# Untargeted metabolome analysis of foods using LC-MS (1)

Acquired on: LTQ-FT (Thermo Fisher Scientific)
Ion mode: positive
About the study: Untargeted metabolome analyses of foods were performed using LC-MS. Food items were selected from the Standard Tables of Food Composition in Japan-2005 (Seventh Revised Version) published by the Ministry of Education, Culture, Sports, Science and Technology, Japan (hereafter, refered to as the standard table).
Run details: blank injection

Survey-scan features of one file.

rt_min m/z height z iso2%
88.66 314.269 3.3e3 - -
88.66 253.086 2.7e3 - -
88.69 357.245 3.3e3 - -
88.73 373.240 4.9e3 - -
88.73 376.287 4.9e3 - -
88.73 613.828 3.4e3 - -
88.73 313.237 3.0e3 - -
88.73 454.247 2.4e3 - -
88.73 329.287 2.4e3 - -
88.76 422.256 2.8e3 - -
88.76 413.233 2.3e3 - -
88.80 392.283 2.4e3 - -
88.84 279.232 2.5e3 - -
88.87 422.293 4.1e3 - -
88.87 298.246 3.2e3 - -
88.87 454.283 2.9e3 - -
88.87 690.542 2.8e3 - -
88.87 431.243 2.6e3 - -
88.95 346.295 3.1e3 - -
88.95 454.246 2.8e3 - -
88.95 805.493 2.4e3 - -
88.98 373.240 4.7e3 - -
89.02 392.287 2.4e3 - -
89.02 355.230 2.2e3 - -
89.05 364.269 4.2e3 - -
89.05 559.448 2.2e3 - -
89.09 390.303 2.9e3 - -
89.09 481.776 2.7e3 - -
89.09 359.258 2.4e3 - -
89.12 313.237 3.8e3 - -
89.12 299.240 3.3e3 - -
89.12 422.257 2.9e3 - -
89.12 394.613 2.5e3 - -
89.16 440.303 2.6e3 - -
89.16 639.556 2.4e3 - -
89.20 376.288 5.7e3 1 -
89.20 279.232 2.7e3 - -
89.20 295.226 2.3e3 - -
89.23 346.258 4.5e3 - -
89.23 281.247 3.8e3 - -
89.27 613.819 3.8e3 - -
89.30 342.254 3.8e3 - -
89.30 690.543 3.0e3 - -
89.34 373.240 4.5e3 - -
89.34 281.247 3.8e3 - -
89.34 328.274 3.3e3 - -
89.38 378.248 2.7e3 - -
89.38 360.274 2.2e3 - -
89.38 480.703 2.2e3 - -
89.41 311.221 3.1e3 - -
89.41 831.488 2.5e3 - -
89.45 472.257 3.8e3 - -
89.45 329.287 2.1e3 - -
89.48 346.259 5.4e3 - -
89.48 298.246 3.3e3 - -
89.48 960.956 2.2e3 - -
89.52 716.435 5.6e3 1 -
89.52 324.207 5.6e3 - -
89.52 690.554 3.4e3 - -
89.52 850.522 2.7e3 - -
89.52 552.445 2.4e3 - -
89.52 936.568 2.3e3 - -
89.56 314.269 3.5e3 1 -
89.56 392.287 2.5e3 - -
89.56 552.436 2.4e3 - -
89.56 454.247 2.3e3 - -
89.59 364.269 4.2e3 1 -
89.63 613.830 3.4e3 - -
89.63 346.295 2.8e3 - -
89.63 253.086 2.7e3 - -
89.63 396.258 2.2e3 - -
89.67 472.257 3.5e3 - -
89.67 376.288 3.2e3 - -
89.67 249.206 3.1e3 - -
89.67 333.263 2.9e3 - -
89.67 1381.066 2.5e3 - -
89.67 789.205 2.2e3 - -
89.70 345.282 4.6e3 - -
89.74 422.257 3.2e3 - -
89.74 444.299 2.5e3 - -
89.74 1110.522 2.2e3 - -
89.77 281.247 4.7e3 - -
89.77 298.246 3.7e3 - -
89.77 333.283 2.8e3 - -
89.77 279.232 2.7e3 - -
89.77 565.605 2.2e3 - -
89.81 472.257 4.2e3 1 -
89.81 376.288 3.1e3 - -
89.81 670.708 2.3e3 - -
89.85 454.283 3.3e3 - -
89.85 346.295 3.0e3 - -
89.88 643.587 3.3e3 - -
89.88 328.274 3.0e3 - -
89.88 440.303 2.4e3 - -
89.88 424.966 2.3e3 - -
89.92 364.269 4.3e3 - -
89.92 373.240 3.5e3 - -
89.92 520.336 3.3e3 - -
89.92 413.233 2.4e3 - -
89.92 295.226 2.4e3 - -
89.96 313.237 2.6e3 - -
89.96 375.256 2.4e3 - -
89.96 333.283 2.3e3 - -
89.99 552.449 2.8e3 - -
90.03 690.554 3.1e3 - -
90.03 279.231 3.0e3 - -
90.03 342.254 2.3e3 - -
90.06 311.222 3.8e3 - -
90.06 472.257 3.6e3 - -
90.06 536.263 2.6e3 - -
90.06 666.603 2.5e3 - -
90.09 281.247 3.4e3 - -
90.09 378.248 3.3e3 - -
90.09 333.263 3.3e3 - -
90.09 454.283 3.0e3 - -
90.09 517.964 2.8e3 - -
90.13 422.257 3.1e3 - -
90.13 394.592 2.1e3 - -
90.17 346.258 5.1e3 - -
90.17 1110.417 2.5e3 - -
90.20 373.240 4.2e3 - -
90.20 522.248 3.4e3 - -
90.20 431.243 3.3e3 - -
90.20 342.254 2.7e3 - -
90.20 394.599 2.5e3 - -
90.20 552.438 2.4e3 - -
90.20 536.265 2.1e3 - -
90.24 333.263 3.5e3 - -
90.24 279.232 2.5e3 - -
90.27 346.295 3.3e3 - -
90.27 298.245 2.6e3 - -
90.31 283.263 4.4e3 - -
90.31 314.269 2.7e3 - -
90.31 333.283 2.4e3 - -
90.35 373.240 4.4e3 - -
90.35 346.258 4.3e3 1 -
90.35 281.247 3.8e3 - -
90.35 552.447 2.4e3 - -
90.38 422.257 3.0e3 - -
90.38 313.237 2.4e3 - -
90.42 394.298 4.9e3 - -
90.42 277.180 3.1e3 - -
90.42 392.264 2.3e3 - -
90.46 789.170 2.5e3 - -
90.46 394.593 2.4e3 - -
90.49 454.283 2.7e3 - -
90.49 436.272 2.6e3 - -
90.49 848.515 2.2e3 - -
90.52 445.222 2.7e3 - -
90.56 589.464 5.1e3 - -
90.56 277.180 4.2e3 - -
90.56 422.293 3.9e3 2 -
90.56 376.287 3.3e3 - -
90.59 198.185 2.7e3 - -
90.59 329.287 2.2e3 - -
90.63 345.282 5.3e3 - -
90.63 279.232 2.4e3 - -
90.63 360.264 2.3e3 - -
90.63 844.082 2.2e3 - -
90.67 324.207 5.1e3 - -
90.67 472.257 4.7e3 - -
90.67 690.543 3.5e3 - -
90.67 422.295 3.1e3 2 -
90.67 253.086 2.7e3 - -
90.67 479.849 2.4e3 - -
90.70 643.587 3.5e3 - -
90.74 613.804 3.2e3 - -
90.74 690.525 3.1e3 - -
90.77 342.254 3.0e3 - -
90.77 490.267 2.1e3 - -
90.81 454.246 4.0e3 - -
90.81 666.603 3.4e3 - -
90.81 378.248 3.3e3 - -
90.81 454.283 2.7e3 - -
90.81 613.796 2.5e3 - -
90.85 329.287 2.4e3 - -
90.88 341.247 3.0e3 - -
90.88 355.230 2.8e3 - -
90.88 314.269 2.2e3 - -
90.92 345.282 4.1e3 - -
90.92 283.262 3.3e3 - -
90.92 253.086 2.5e3 - -
90.92 279.232 2.4e3 - -
90.95 628.384 4.1e3 1 -
90.95 364.269 3.7e3 - -
90.95 311.221 3.0e3 - -
90.95 440.303 2.4e3 - -
90.99 324.207 5.4e3 - -
90.99 313.237 2.4e3 - -
91.03 342.254 3.8e3 - -
91.03 298.246 2.9e3 - -
91.03 329.287 2.2e3 - -
91.07 373.240 3.4e3 - -
91.07 520.461 3.3e3 2 -
91.10 364.269 3.9e3 - -
91.10 314.269 3.3e3 - -
91.10 346.295 2.7e3 - -
91.10 789.182 2.4e3 - -
91.14 613.813 3.1e3 - -
91.14 552.431 2.2e3 - -
91.17 454.283 3.1e3 - -
91.17 394.588 2.4e3 - -
91.17 445.222 2.3e3 - -
91.21 346.259 4.2e3 - -
91.21 613.797 3.3e3 - -
91.21 552.422 2.5e3 - -
91.21 483.720 2.2e3 - -
91.25 328.275 5.1e3 1 -
91.25 378.248 3.7e3 - -
91.32 406.138 3.2e3 - -
91.32 360.264 2.6e3 - -
91.32 360.274 2.4e3 - -
91.35 281.247 3.9e3 - -
91.35 654.538 2.3e3 - -
91.39 279.232 3.4e3 - -
91.39 390.111 2.7e3 - -
91.42 1110.239 2.3e3 - -
91.46 298.246 3.5e3 - -
91.46 253.086 2.3e3 - -
91.49 324.207 5.3e3 - -
91.49 373.240 4.4e3 - -
91.49 422.257 4.0e3 - -
91.49 440.304 3.1e3 - -
91.49 441.271 2.5e3 - -
91.53 454.246 3.7e3 - -
91.53 494.811 2.6e3 - -
91.56 364.269 4.1e3 - -
91.56 342.254 2.4e3 - -
91.60 324.207 5.1e3 - -
91.60 372.347 2.5e3 - -
91.63 518.337 2.4e3 - -
91.63 505.221 2.1e3 - -
91.66 249.206 3.2e3 - -
91.70 346.259 3.3e3 - -
91.70 378.248 3.3e3 - -
91.70 431.243 2.9e3 - -
91.70 311.221 2.6e3 - -
91.70 357.245 2.6e3 - -
91.70 314.269 2.4e3 - -
91.73 373.240 4.4e3 - -
91.73 505.222 4.3e3 1 -
91.73 346.295 2.6e3 - -
91.73 589.290 2.4e3 - -
91.73 550.280 2.3e3 - -
91.77 613.808 2.9e3 - -
91.77 445.223 2.5e3 - -
91.77 342.254 2.1e3 - -
91.80 690.534 3.0e3 - -
91.80 1381.019 3.0e3 - -
91.84 424.941 2.1e3 - -
91.88 399.254 2.4e3 - -
91.91 345.282 5.5e3 - -
91.91 422.293 3.4e3 - -
91.91 690.518 3.1e3 - -
91.91 613.797 2.8e3 - -
91.95 281.247 3.5e3 - -
91.95 479.848 2.4e3 - -
91.95 392.287 2.2e3 - -
91.98 413.233 2.4e3 - -
92.02 444.298 3.3e3 - -
92.02 279.232 2.6e3 - -
92.05 283.263 4.5e3 1 -
92.05 646.168 3.1e3 - -
92.05 597.116 3.0e3 - -
92.05 311.221 2.2e3 - -
92.08 422.293 3.7e3 1 -
92.08 253.086 2.7e3 - -
92.08 342.254 2.2e3 - -
92.12 378.248 3.3e3 - -
92.12 329.287 2.4e3 - -
92.15 472.257 5.5e3 - -
92.15 345.282 5.1e3 - -
92.15 313.237 2.3e3 - -
92.19 376.288 3.3e3 - -
92.19 613.822 2.2e3 - -
92.19 396.259 2.1e3 - -
92.23 283.263 4.6e3 1 -
92.23 613.810 3.1e3 - -
92.23 690.537 2.8e3 - -
92.23 329.287 2.4e3 - -
92.23 789.177 2.2e3 - -
92.26 666.603 3.7e3 1 -
92.26 483.720 2.2e3 - -
92.30 454.246 3.1e3 - -
92.30 1110.163 2.2e3 - -
92.34 345.282 4.6e3 1 -
92.34 639.556 3.7e3 1 -
92.34 671.545 3.2e3 - -
92.37 343.266 5.5e3 - -
92.37 346.259 4.4e3 1 -
92.37 422.257 3.0e3 - -
92.37 848.514 2.4e3 - -
92.37 552.420 2.2e3 - -
92.41 613.798 3.5e3 - -
92.41 1380.994 2.2e3 - -
92.44 535.838 3.5e3 - -
92.48 639.556 4.1e3 1 -
92.48 249.206 3.4e3 - -
92.48 329.287 2.5e3 - -
92.51 283.263 5.0e3 - -
92.51 357.245 2.8e3 - -
92.51 253.086 2.6e3 - -
92.55 345.282 5.6e3 - -
92.58 440.304 3.2e3 - -
92.58 314.269 2.8e3 - -
92.58 342.254 2.3e3 - -
92.58 313.237 2.1e3 - -
92.62 394.298 4.4e3 - -
92.62 364.269 4.4e3 - -
92.65 281.247 4.8e3 1 -
92.65 311.221 2.5e3 - -
92.65 685.525 2.4e3 - -
92.69 376.287 2.7e3 - -
92.72 314.269 3.2e3 - -
92.76 324.207 4.9e3 - -
92.76 279.232 3.8e3 - -
92.76 378.248 2.8e3 - -
92.76 667.606 2.6e3 - -
92.76 394.597 2.3e3 - -
92.83 373.240 3.9e3 - -
92.83 579.105 3.9e3 - -
92.83 314.269 3.0e3 - -
92.83 441.270 2.9e3 - -
92.83 360.274 2.3e3 - -
92.83 355.230 2.2e3 - -
92.86 445.222 2.6e3 - -
92.90 249.206 2.7e3 - -
92.90 311.222 2.6e3 - -
92.90 1380.996 2.2e3 - -
92.93 517.963 2.9e3 - -
92.93 479.849 2.3e3 - -
92.93 644.590 2.2e3 - -
93.01 328.275 5.7e3 - -
93.01 345.282 5.1e3 - -
93.01 343.266 4.8e3 - -
93.01 454.283 3.7e3 - -
93.01 690.523 3.5e3 - -
93.01 613.800 3.0e3 - -
93.01 376.287 2.6e3 - -
93.01 394.589 2.2e3 - -
93.01 490.268 2.2e3 - -
93.04 535.838 4.5e3 - -
93.04 431.243 3.0e3 - -
93.04 690.550 2.8e3 - -
93.07 279.232 3.0e3 - -
93.11 472.257 5.0e3 - -
93.11 360.264 2.1e3 - -
93.14 459.281 2.6e3 - -
93.14 396.259 2.4e3 - -
93.18 346.295 2.2e3 - -
93.18 360.274 2.2e3 - -
93.21 639.556 3.4e3 - -
93.21 552.413 2.7e3 - -
93.25 373.240 3.4e3 1 -
93.25 378.248 2.9e3 - -
93.28 332.279 4.6e3 - -
93.28 269.247 2.7e3 - -
93.28 481.776 2.6e3 - -
93.28 490.267 2.5e3 - -
93.28 552.423 2.3e3 - -
93.32 283.263 4.5e3 - -
93.32 789.162 2.2e3 - -
93.35 639.555 3.4e3 - -
93.35 654.538 2.7e3 - -
93.39 346.259 3.8e3 - -
93.39 634.148 2.8e3 - -
93.39 269.247 2.6e3 - -
93.43 360.264 2.3e3 - -
93.46 324.207 5.0e3 - -
93.46 422.257 3.5e3 - -
93.46 378.248 3.3e3 - -
93.46 311.221 2.1e3 - -
93.49 328.274 5.6e3 - -
93.49 376.287 3.2e3 - -
93.49 490.267 2.2e3 - -
93.53 345.282 5.2e3 - -
93.53 535.838 5.0e3 - -
93.53 332.279 4.8e3 - -
93.53 283.263 4.5e3 - -
93.53 613.816 2.9e3 - -
93.53 766.531 2.8e3 1 -
93.53 690.537 2.8e3 - -
93.53 552.441 2.4e3 - -
93.53 837.207 2.4e3 - -
93.53 357.245 2.2e3 - -
93.56 279.159 4.1e3 - -
93.60 424.932 2.2e3 - -
93.60 394.583 2.2e3 - -
93.63 671.545 3.4e3 - -
93.63 279.231 2.6e3 - -
93.63 635.149 2.3e3 - -
93.63 342.254 2.2e3 - -
93.67 343.266 4.3e3 - -
93.67 279.159 3.5e3 - -
93.67 490.267 2.2e3 - -
93.70 613.806 2.8e3 - -
93.70 444.298 2.7e3 - -
93.70 392.264 2.6e3 - -
93.70 253.086 2.2e3 - -
93.73 394.298 4.6e3 - -
